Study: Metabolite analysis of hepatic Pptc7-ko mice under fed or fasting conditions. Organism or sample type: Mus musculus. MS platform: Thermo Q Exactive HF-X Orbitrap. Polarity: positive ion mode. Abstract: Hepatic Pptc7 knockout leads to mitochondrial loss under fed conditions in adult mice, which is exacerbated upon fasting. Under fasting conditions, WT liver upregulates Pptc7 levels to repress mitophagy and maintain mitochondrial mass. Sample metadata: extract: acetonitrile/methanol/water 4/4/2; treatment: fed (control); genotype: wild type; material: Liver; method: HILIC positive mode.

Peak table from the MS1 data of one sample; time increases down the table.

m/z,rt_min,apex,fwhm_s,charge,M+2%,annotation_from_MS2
695.1335,10.98,2.6e7,3,1,5,
234.1335,10.98,4.3e6,6,1,-,C10H20NO5+
426.0475,10.99,1.3e7,8,1,3,
370.0521,10.99,5.9e6,6,1,3,adenosine 5'-monophosphate; C10H14N5O7P [M+Na]+
247.0937,10.99,4.2e6,7,-,-,
667.0830,10.99,4.0e6,5,1,7,
156.0768,11.02,4.6e7,3,1,-,
136.0618,11.02,2.3e7,7,1,-,
248.0951,11.02,8.6e6,4,1,5,C10H18NO4S+
110.0716,11.02,6.2e6,3,-,-,C5H8N3+
175.0713,11.03,4.7e7,6,1,1,
333.1403,11.03,2.5e7,5,1,2,C12H21N4O7+
88.0763,11.03,3.6e6,12,1,-,
176.0665,11.04,4.5e6,3,1,3,
302.1597,11.06,8.4e6,6,-,-,CAR 7:2;O2; C14H23NO6 [M+H]+
324.0589,11.07,3.6e6,4,1,-,
162.0762,11.11,3.9e8,6,1,1,
144.0656,11.11,6.4e7,6,1,1,C6H10NO3+
116.0709,11.11,1.7e7,6,1,-,C5H10NO2+
176.1029,11.11,1.7e7,4,1,-,Citrulline; C6H13N3O3 [M+H]+
98.0605,11.11,1.4e7,6,1,-,
159.0765,11.11,8.3e6,4,1,-,
304.1755,11.12,3.5e8,6,1,2,CAR 7:1;O2; C14H25NO6 [M+H]+
334.1859,11.12,3.1e8,5,1,2,C15H28NO7+
90.0555,11.12,1.9e7,5,1,-,
156.0768,11.13,3.7e7,4,1,-,C6H9N3O2 [M+H]+
110.0716,11.13,5.0e6,5,1,-,C5H8N3+
378.2121,11.15,1.6e7,5,1,3,
348.2014,11.15,5.6e6,5,1,-,
118.0866,11.18,2.1e8,4,1,-,
100.0762,11.18,2.9e7,4,1,-,
325.0430,11.18,1.7e7,4,1,2,
87.0446,11.18,7.3e6,4,1,-,
649.0790,11.18,6.0e6,4,1,6,C18H27N4O18P2+
332.1702,11.18,5.0e6,3,1,-,
161.9775,11.21,4.0e6,4,-,-,
405.0093,11.21,1.4e7,4,1,3,Uridine 5'-diphosphate; C9H14N2O12P2 [M+H]+
598.0681,11.22,7.1e6,4,1,-,C15H26N3O18P2+
162.2459,11.24,4.6e6,4,-,-,
428.0367,11.26,4.5e7,4,1,3,
184.0944,11.26,6.7e6,5,1,-,
450.0187,11.26,4.3e6,4,1,-,Adenosine 5'-diphosphate; C10H15N5O10P2 [M+Na]+
162.1126,11.27,1.6e9,9,1,1,C7H16NO3+
163.1095,11.27,6.0e6,9,-,-,
349.0542,11.29,1.4e7,4,1,-,
137.0458,11.29,6.6e6,4,1,-,
173.0209,11.31,1.4e7,4,1,-,C3H10O6P+
140.0107,11.31,3.7e6,4,-,-,
746.0980,11.32,5.5e6,4,1,8,
162.2460,11.33,4.8e6,4,1,-,
161.9775,11.33,3.6e6,5,1,-,
248.1128,11.34,1.1e7,4,1,-,Malonylcarnitine; C10H17NO6 [M+H]+
332.1702,11.35,2.0e7,4,1,-,
104.0710,11.35,7.0e6,4,1,-,C4H10NO2+
216.0631,11.36,2.9e7,4,1,2,
170.0923,11.36,9.6e6,4,1,-,3-methylhistidine; C7H11N3O2 [M+H]+
320.1701,11.36,3.9e6,4,1,-,
132.1020,11.37,2.9e7,5,1,1,C6H14NO2+
270.1100,11.37,6.1e6,5,1,-,
334.1858,11.40,8.2e7,6,1,2,C15H28NO7+
290.1598,11.44,8.7e8,7,1,2,CAR 6:1;O2; C13H23NO6 [M+H]+
222.0794,11.45,8.7e6,6,1,5,C8H16NO4S+
447.0675,11.49,6.6e6,4,1,3,
156.0768,11.50,2.5e7,8,1,-,C6H9N3O2 [M+H]+
170.0923,11.50,7.7e6,5,1,-,3-methylhistidine; C7H11N3O2 [M+H]+
324.0589,11.50,4.8e6,4,1,-,
136.0618,11.51,5.8e6,9,1,23,C5H6N5+
276.1442,11.58,2.8e8,5,1,2,
350.1808,11.58,1.9e8,5,1,3,
262.1284,11.58,1.8e7,5,1,1,CAR 4:1;O2; C11H19NO6 [M+H]+
132.0768,11.59,5.6e6,7,1,3,
212.0430,11.60,3.6e7,4,1,1,Phosphocreatine; C4H10N3O5P [M+H]+
118.0865,11.60,2.0e7,24,1,-,
320.1701,11.60,1.8e7,4,1,2,
114.0665,11.60,1.1e7,20,1,-,C4H8N3O+
245.1131,11.60,7.7e6,3,1,-,
324.0588,11.60,5.3e6,3,1,-,
364.0649,11.61,6.3e7,3,1,2,
152.0566,11.61,6.1e6,3,1,-,
386.0468,11.61,5.5e6,3,1,-,
727.1229,11.61,3.8e6,3,1,10,
277.1394,11.62,6.0e6,5,1,-,
144.1019,11.64,6.1e7,6,1,-,C7H14NO2+
190.1437,11.64,5.1e6,10,1,-,C9H20NO3+
306.1546,11.66,1.9e8,6,1,2,
515.2130,11.67,4.8e6,3,1,-,C16H41N2O12P2+
258.1102,11.68,6.3e8,4,1,1,
280.0919,11.68,2.3e7,4,1,2,C8H20NO6P [M+Na]+
104.1074,11.68,1.7e7,11,1,-,C5H14NO [M]+
336.0871,11.69,1.6e7,4,1,2,
304.1753,11.69,7.6e6,5,1,-,
136.0618,11.73,4.1e6,11,-,-,
261.1445,11.78,3.8e8,5,1,1,
464.0812,11.79,4.6e6,4,1,4,2-[[9-[(2S;3S;4R;5R)-3;4-dihydroxy-5-(phosphonooxymethyl)oxolan-2-yl]purin-6-yl]amino]butanedioic acid; C14H18N5O11P [M+H]+
489.1145,11.81,1.8e7,4,1,3,Citicoline; C14H27N4O11P2 [M]+
669.0787,11.82,5.1e6,4,1,52,
613.1591,11.83,6.4e7,4,1,11,
156.0767,11.83,1.7e7,5,1,1,C6H9N3O2 [M+H]+
170.0923,11.83,5.3e6,5,1,-,
744.0824,11.84,7.7e6,4,1,7,
651.1149,11.85,5.4e6,4,1,18,
174.8959,11.96,5.7e6,13,-,-,
701.4093,11.97,4.1e6,15,-,-,
296.0658,11.98,5.3e6,9,1,7,
156.0420,11.99,6.2e6,17,-,-,
212.8517,12.00,4.3e6,12,-,-,
234.9171,12.01,8.7e7,8,1,22,
332.8939,12.01,5.5e7,7,1,29,
176.8752,12.01,1.3e7,11,1,21,
528.8481,12.01,9.3e6,6,1,44,
626.8249,12.01,5.0e6,6,1,48,
136.9403,12.03,1.6e8,10,1,17,
430.8710,12.03,1.0e7,6,1,36,
94.9301,12.03,7.9e6,12,-,-,
79.9903,12.04,1.4e7,16,-,-,
512.8742,12.05,5.6e6,7,1,36,
414.8970,12.06,8.5e6,7,1,26,
316.9201,12.08,2.9e7,7,1,22,
214.0839,12.08,4.9e6,5,1,8,C8H17KNO3+
496.9002,12.09,4.2e6,5,1,32,
218.9432,12.10,3.8e7,7,1,14,
398.9231,12.10,7.2e6,5,1,21,
160.9013,12.11,5.6e6,7,1,15,
480.9263,12.11,3.8e6,5,1,24,
300.9461,12.12,2.4e7,6,1,14,
382.9491,12.13,7.8e6,6,1,14,
464.9524,12.13,5.0e6,6,1,14,
120.9664,12.14,1.6e7,11,1,8,
202.9692,12.17,3.2e7,9,1,7,
144.9274,12.17,5.6e6,11,1,7,
284.9722,12.18,4.1e7,8,1,7,
366.9753,12.18,1.4e7,7,1,6,
268.9983,12.19,7.2e7,7,1,1,
351.0013,12.19,1.9e7,7,1,2,
433.0044,12.19,1.4e7,6,1,3,
448.9783,12.19,9.3e6,7,1,7,
515.0076,12.19,8.7e6,5,1,3,
530.9816,12.19,5.3e6,6,1,8,
597.0106,12.19,3.9e6,5,1,3,
186.9954,12.21,7.1e7,7,1,1,
292.9593,12.21,3.7e6,6,1,-,
104.9927,12.22,7.4e7,8,1,-,
146.0188,12.22,3.0e7,8,1,-,
226.9877,12.22,4.0e6,7,1,2,
128.9536,12.23,7.3e6,8,-,-,
146.1175,12.24,1.9e7,13,1,1,C7H16NO2+
123.0555,12.26,4.1e6,52,-,-,
84.9118,12.48,7.0e6,12,-,-,
160.1333,12.55,8.7e8,12,1,-,C8H18NO2+
161.1303,12.55,3.9e6,13,-,-,
142.0265,12.92,2.4e7,4,1,1,
164.0082,12.92,4.1e6,4,1,-,C2H8NO4P [M+Na]+
112.0873,13.04,7.4e6,20,1,-,C5H9N3 [M+H]+
156.0769,13.67,8.8e6,110,-,-,C6H9N3O2 [M+H]+
184.0734,14.30,4.6e7,8,1,1,
206.0553,14.30,1.1e7,6,1,1,
399.1444,14.62,7.7e6,17,1,4,S-adenosyl-L-methionine; C15H22N6O5S [M+H]+
118.0865,15.14,5.7e6,187,1,-,
203.1503,15.77,1.5e7,12,1,-,C8H18N4O2 [M+H]+
203.1504,16.17,2.8e7,13,1,-,C8H19N4O2+
191.1390,17.13,9.4e6,10,1,-,
133.0973,17.31,3.2e7,10,1,-,
147.1128,17.31,2.2e7,9,1,-,
116.0709,17.31,2.1e7,10,1,-,C5H9NO2 [M+H]+
130.0864,17.31,6.7e6,9,1,1,C6H12NO2+
115.0869,17.33,5.1e6,11,1,-,C5H11N2O+
161.1285,18.08,1.7e7,11,1,-,N-Methyllysine; C7H16N2O2 [M+H]+
246.1813,18.67,5.9e7,11,1,1,C11H24N3O3+
161.1284,19.41,4.4e6,12,1,-,C7H17N2O2+
138.0581,19.62,7.4e6,409,-,-,
189.1597,20.54,1.1e7,24,1,-,C9H21N2O2+
304.2998,21.21,1.2e7,10,1,2,C21H38N+
663.4539,21.25,1.8e7,19,1,11,C42H64O4P+
685.4358,21.25,7.2e6,19,1,11,
104.9927,21.97,5.7e6,297,-,-,
186.9953,21.99,3.6e6,30,1,-,
664.4571,22.01,1.4e7,66,1,4,
304.2997,22.01,1.0e7,17,1,2,C21H38N+
680.4801,22.03,3.9e6,66,-,-,
105.0427,22.22,1.4e7,55,1,-,
685.4355,22.28,6.9e6,66,1,11,
663.4538,22.54,3.0e7,66,-,-,C42H64O4P+
114.0665,22.74,1.5e7,52,1,-,
136.0618,22.74,5.8e6,55,-,-,C5H6N5+
107.9672,22.83,4.5e6,58,-,-,
104.9927,22.84,5.4e6,40,-,-,
148.9934,22.85,3.7e6,57,1,-,
85.0767,23.01,3.6e7,3,-,-,
110.0716,23.01,5.7e6,2,-,-,
101.0714,23.01,4.4e6,3,-,-,
125.0710,23.02,4.2e6,2,-,-,C6H9N2O+
83.0610,23.03,2.9e7,8,1,-,
99.0557,23.03,2.2e7,8,1,-,
113.0712,23.03,2.1e7,5,1,-,C5H9N2O+
140.0818,23.03,9.1e6,30,1,-,C6H10N3O+
123.0554,23.03,3.7e6,2,1,-,
98.0718,23.04,1.3e8,9,1,-,
95.0609,23.04,5.4e6,10,1,3,
96.0687,23.04,4.9e6,12,-,-,
122.0715,23.04,4.6e6,10,1,-,C6H8N3+
